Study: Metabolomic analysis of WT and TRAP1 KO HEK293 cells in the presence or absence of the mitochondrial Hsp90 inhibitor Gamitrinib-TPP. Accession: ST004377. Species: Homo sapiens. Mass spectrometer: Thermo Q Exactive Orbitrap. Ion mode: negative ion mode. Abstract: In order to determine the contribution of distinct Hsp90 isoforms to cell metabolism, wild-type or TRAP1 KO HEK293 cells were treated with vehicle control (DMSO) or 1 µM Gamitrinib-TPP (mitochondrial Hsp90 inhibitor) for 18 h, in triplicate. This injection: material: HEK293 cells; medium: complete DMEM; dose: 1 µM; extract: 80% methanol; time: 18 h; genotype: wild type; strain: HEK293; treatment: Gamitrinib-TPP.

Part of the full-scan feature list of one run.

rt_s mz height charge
843 228.052 1.4e5 -
843 122.033 2.9e4 -
845 190.036 1.1e5 -
845 342.929 6.8e4 -
845 753.100 6.3e4 -
845 185.155 2.9e4 -
845 155.010 2.8e4 -
845 147.049 2.4e4 -
846 633.133 3.2e5 1
846 709.132 1.6e5 1
846 655.115 9.9e4 -
846 184.994 4.3e4 -
846 289.995 4.3e4 -
846 829.095 4.0e4 -
846 167.046 2.8e4 -
846 140.994 2.8e4 -
846 119.039 2.7e4 -
846 457.993 2.7e4 -
846 432.055 2.5e4 -
847 306.067 1.7e5 2
847 158.082 1.5e5 -
847 731.114 1.2e5 1
847 206.031 5.2e4 -
847 184.976 5.1e4 -
847 264.968 2.8e4 -
847 200.057 2.3e4 -
848 174.041 1.6e5 -
848 248.024 4.2e4 -
848 649.107 3.3e4 -
848 851.080 2.8e4 -
848 299.002 2.8e4 -
848 185.118 2.8e4 -
850 365.941 7.8e4 -
850 317.099 7.0e4 -
850 306.908 5.1e4 -
850 310.930 4.4e4 -
850 264.960 4.3e4 -
850 263.963 4.3e4 -
850 491.050 4.0e4 -
850 677.100 3.5e4 -
850 261.008 3.1e4 -
850 219.176 2.8e4 -
850 775.080 2.8e4 -
850 322.930 2.6e4 -
851 287.963 1.0e5 -
851 302.011 6.7e4 -
851 325.072 4.2e4 -
851 149.009 3.4e4 -
851 227.941 3.0e4 -
851 131.986 2.7e4 -
851 228.939 2.7e4 -
851 507.140 2.5e4 -
852 244.953 3.2e5 -
852 366.937 2.9e5 1
852 282.964 1.9e5 -
852 232.953 1.2e5 -
852 324.919 1.2e5 -
852 418.918 1.2e5 -
852 444.915 9.1e4 -
852 370.979 7.5e4 -
852 436.929 6.9e4 -
852 304.945 5.6e4 -
852 304.920 4.4e4 -
852 203.056 3.9e4 -
852 326.927 3.9e4 -
852 117.031 3.1e4 -
852 384.886 2.6e4 -
852 179.976 2.5e4 -
852 443.918 2.4e4 -
854 206.968 9.4e4 -
854 358.952 7.7e4 -
854 184.979 6.8e4 -
854 402.896 4.8e4 -
854 118.999 4.0e4 -
854 276.950 3.3e4 -
854 89.027 2.9e4 -
855 330.050 3.6e4 -
855 538.110 3.1e4 -
855 136.015 3.0e4 -
855 156.925 2.8e4 -
856 332.022 1.1e5 -
856 321.076 5.1e4 -
856 297.153 2.9e4 -
856 140.047 2.6e4 -
858 396.854 7.1e4 -
858 131.046 6.2e4 -
858 129.970 3.0e4 -
858 152.003 2.6e4 -
858 90.011 2.3e4 -
859 219.563 1.1e5 -
859 459.066 4.3e4 -
859 165.041 3.6e4 -
859 248.973 3.4e4 -
859 155.021 2.7e4 -
860 142.026 4.7e4 -
860 164.952 3.3e4 -
860 155.009 3.2e4 -
860 173.046 3.1e4 -
860 119.039 2.9e4 -
860 465.982 2.8e4 -
